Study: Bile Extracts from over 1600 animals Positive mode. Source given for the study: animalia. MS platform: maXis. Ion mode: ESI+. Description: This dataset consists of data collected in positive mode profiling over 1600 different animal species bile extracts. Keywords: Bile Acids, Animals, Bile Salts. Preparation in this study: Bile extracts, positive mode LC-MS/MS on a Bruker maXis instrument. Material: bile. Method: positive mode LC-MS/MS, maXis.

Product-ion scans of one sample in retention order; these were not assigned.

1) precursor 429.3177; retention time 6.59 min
97.030,301
123.078,271
128.957,286
130.080,253
130.154,312
133.065,275
135.081,341
146.084,271
181.118,352
184.072,1265
187.145,264
215.145,535
216.117,264
243.219,268
247.172,330
261.137,282
269.219,260
371.186,297
396.376,271
411.331,389
427.297,293
429.315,10000

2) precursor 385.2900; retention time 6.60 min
108.082,363
109.104,605
184.057,500
184.081,548
187.113,411
217.095,421
222.161,400
264.277,400
311.212,358
317.206,353
321.231,353
332.233,358
382.341,506
383.245,437
385.290,10000

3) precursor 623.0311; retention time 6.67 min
184.074,1117
287.945,852
288.930,570
289.944,793
290.929,611
329.964,748
331.955,1374
351.957,933
353.954,848
354.933,605
393.967,2323
413.979,1872
415.927,557
415.964,1483
455.984,2291
457.981,636
475.979,2261
477.988,4439
540.002,10000
541.009,1271
558.018,3330
623.029,9865

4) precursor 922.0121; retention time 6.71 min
155.112,448
175.136,481
184.071,2744
185.080,474
292.017,448
301.139,1073
407.239,520
612.551,481
623.298,573
639.462,500
922.021,10000

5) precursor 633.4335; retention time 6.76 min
121.100,570
123.112,872
133.088,755
142.076,645
151.113,625
158.083,817
163.115,693
184.074,2649
201.163,1071
203.125,632
309.204,666
310.212,590
321.247,1009
335.130,611
339.277,988
340.274,625
341.305,844
414.255,721
415.309,1140
421.227,632
631.395,1043
633.425,10000

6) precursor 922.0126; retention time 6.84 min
104.113,608
146.978,938
159.051,465
184.051,569
184.079,3586
186.078,524
191.088,453
242.104,517
258.088,524
301.134,840
324.864,465
347.251,498
425.224,524
433.241,549
487.294,511
508.292,459
525.344,472
581.236,465
677.972,459
751.308,549
919.490,504
922.009,10000

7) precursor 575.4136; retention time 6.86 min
107.084,129
118.088,165
129.026,115
146.982,119
151.069,139
152.057,191
184.073,554
197.120,191
263.174,187
341.276,119
397.300,416
397.343,1399
398.333,167
446.295,122
459.247,194
518.284,165
541.293,119
571.878,124
573.306,143
575.411,10000

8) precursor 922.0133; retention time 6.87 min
104.103,624
145.105,654
147.084,540
184.074,3555
207.135,555
225.185,616
227.121,533
252.106,540
300.172,731
301.142,632
329.007,594
416.133,518
443.337,533
503.044,563
521.372,563
542.312,518
588.354,518
892.538,586
918.715,518
920.061,533
922.021,10000

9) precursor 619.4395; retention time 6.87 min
184.074,976
289.941,905
290.925,567
311.955,640
331.952,997
333.945,588
351.961,598
352.942,693
353.951,634
391.977,702
393.968,2201
413.973,1605
415.974,766
416.949,697
455.984,1241
476.000,2385
477.989,4336
478.978,617
540.006,10000
541.015,867
558.020,2898
619.442,3401

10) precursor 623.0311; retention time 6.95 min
287.947,709
289.944,695
290.210,1593
291.934,505
331.948,1570
351.962,1023
353.954,563
393.971,2350
395.966,529
413.975,1240
415.971,1500
455.984,1850
457.983,816
475.992,3745
477.989,3258
478.988,695
540.007,9943
541.016,1188
558.014,2784
620.488,2567
621.485,1375
623.029,10000

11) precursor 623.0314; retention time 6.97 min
274.930,571
287.946,823
289.944,1031
291.939,625
331.960,1133
351.958,1223
353.951,798
371.955,604
393.970,2480
413.973,1547
415.973,2043
455.992,1704
457.984,760
475.997,2392
477.988,4005
478.982,658
540.004,9584
540.985,685
541.018,1137
558.013,3696
620.478,1154
623.032,10000

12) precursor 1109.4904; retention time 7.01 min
135.007,379
184.074,1249
273.030,10000
274.036,1026
275.026,530
291.043,574
318.099,390
345.240,374
385.152,9712
386.130,1439
386.155,1656
387.165,597
395.191,379
403.158,390
478.242,418
651.282,396
776.600,390
836.674,407

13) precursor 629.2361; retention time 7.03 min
147.100,449
178.080,437
184.074,1354
238.076,420
249.176,432
261.035,538
261.108,5425
262.107,1342
287.092,739
301.136,674
331.221,662
375.295,461
385.160,508
409.125,3811
410.113,562
421.243,443
487.233,449
507.097,526
507.202,1111
508.200,1046
627.406,562
629.229,10000

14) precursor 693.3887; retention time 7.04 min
118.090,287
125.004,398
137.050,307
167.827,319
184.074,10000
185.080,1147
201.165,291
208.102,303
273.030,323
286.156,358
293.200,406
331.181,342
331.231,2211
332.213,562
335.250,299
356.089,299
365.137,414
383.189,315
412.260,291
457.345,311
690.421,299
691.345,406

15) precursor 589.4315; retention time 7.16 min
133.104,272
135.110,304
149.051,186
184.071,437
185.074,188
203.138,262
261.091,230
318.869,209
332.286,186
411.252,492
411.284,440
411.359,3625
411.491,191
412.364,979
470.250,264
509.273,691
510.276,367
531.264,450
551.324,254
586.359,220
587.396,244
589.431,10000

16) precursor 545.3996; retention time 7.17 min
95.078,176
106.048,229
111.035,170
181.078,150
184.071,492
233.078,254
259.129,192
267.120,198
267.885,185
269.151,150
275.141,181
297.082,150
323.204,154
375.092,165
375.180,181
387.234,157
470.309,150
487.279,339
505.257,159
507.438,150
545.403,10000

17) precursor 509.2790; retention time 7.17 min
180.100,511
184.058,1080
213.008,483
215.096,497
225.080,554
236.243,540
261.085,518
331.185,760
373.264,575
383.234,490
453.193,1343
467.245,526
507.357,746
509.286,10000

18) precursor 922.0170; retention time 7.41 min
184.073,3196
337.278,707
385.268,729
459.255,576
497.348,561
529.343,530
656.173,568
677.990,599
808.497,553
919.584,553
922.005,10000

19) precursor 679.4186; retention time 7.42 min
105.074,398
143.013,381
184.072,2703
185.074,448
200.952,656
242.120,426
242.178,398
270.979,667
279.178,381
290.200,403
333.265,745
335.249,426
353.221,415
365.126,745
380.325,398
383.333,421
385.134,415
676.517,421
677.413,465
679.419,10000

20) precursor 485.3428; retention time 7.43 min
107.080,334
133.104,351
137.104,292
137.142,284
161.147,305
177.167,322
184.075,961
189.111,347
192.055,284
256.260,347
264.262,381
275.108,3604
276.116,356
380.336,351
421.185,398
427.342,1122
443.301,461
483.343,322
485.341,10000

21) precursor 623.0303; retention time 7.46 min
184.074,6871
185.075,509
269.936,478
289.944,967
331.953,1162
351.958,1379
353.960,847
373.970,486
393.927,602
393.970,2105
413.974,948
415.968,1656
455.985,2024
475.999,2725
477.987,3885
478.989,830
539.901,557
540.005,10000
541.006,1104
558.014,2867
559.027,592
623.028,8352

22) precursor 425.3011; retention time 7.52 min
133.102,131
146.983,116
159.088,75
189.169,74
211.117,76
255.085,116
273.034,85
313.208,134
322.145,85
331.219,313
332.221,87
351.263,89
423.226,85
423.274,106
423.326,83
425.300,10000

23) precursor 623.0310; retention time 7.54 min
184.074,2595
287.948,801
290.934,674
331.957,2233
351.949,872
353.967,674
354.939,778
393.969,2401
395.967,764
413.968,1816
414.976,773
415.965,1342
455.985,3534
457.985,1097
475.991,2919
477.993,4014
478.966,858
540.007,10000
541.000,1477
558.015,3399
559.016,928
623.033,9450

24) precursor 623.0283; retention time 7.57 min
125.994,634
184.073,3065
185.077,564
204.978,655
289.944,803
292.919,733
331.949,1591
351.960,811
393.972,3176
395.955,884
411.979,684
413.972,1061
415.972,1396
455.982,2082
457.954,995
457.986,1162
475.990,2695
477.988,4484
540.004,9622
541.015,1264
558.019,3000
623.032,10000

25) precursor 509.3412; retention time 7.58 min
104.110,371
152.037,376
184.074,859
197.069,493
197.086,483
219.229,437
253.082,366
256.267,564
267.100,402
283.261,686
367.186,351
373.210,356
507.334,722
507.374,422
509.338,10000

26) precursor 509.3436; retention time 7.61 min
184.073,1710
195.144,701
197.077,786
233.039,532
252.181,593
283.270,717
329.170,539
439.314,601
451.328,555
471.323,1017
507.288,770
507.322,1772
507.387,1340
509.340,10000

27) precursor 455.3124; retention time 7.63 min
136.120,182
159.125,195
161.130,210
184.071,309
274.081,192
303.090,172
327.228,208
387.325,213
438.321,197
455.313,10000

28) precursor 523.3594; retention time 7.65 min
104.109,1361
109.103,612
111.088,536
140.071,825
184.074,8291
185.075,948
209.085,934
211.050,626
211.095,6729
212.093,976
242.061,529
267.120,660
268.121,550
278.118,536
313.270,2419
314.269,859
327.209,584
455.315,605
521.300,1045
521.351,3086
521.439,708
523.356,10000

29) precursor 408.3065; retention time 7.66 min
121.099,648
124.994,623
136.068,1083
145.096,804
150.074,746
165.072,566
165.107,689
178.110,1559
184.013,656
184.073,10000
185.078,558
199.101,558
203.114,640
206.153,1394
207.158,583
209.128,574
239.215,599
248.167,739
250.128,706
250.176,3503
264.265,4824
313.283,755

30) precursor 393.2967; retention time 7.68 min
95.089,929
109.100,605
125.002,589
184.074,6660
185.080,622
185.101,663
204.014,713
249.119,555
264.267,2214
265.279,1111
267.163,655
283.828,1526
290.219,630
391.219,854
391.270,1642
393.298,10000
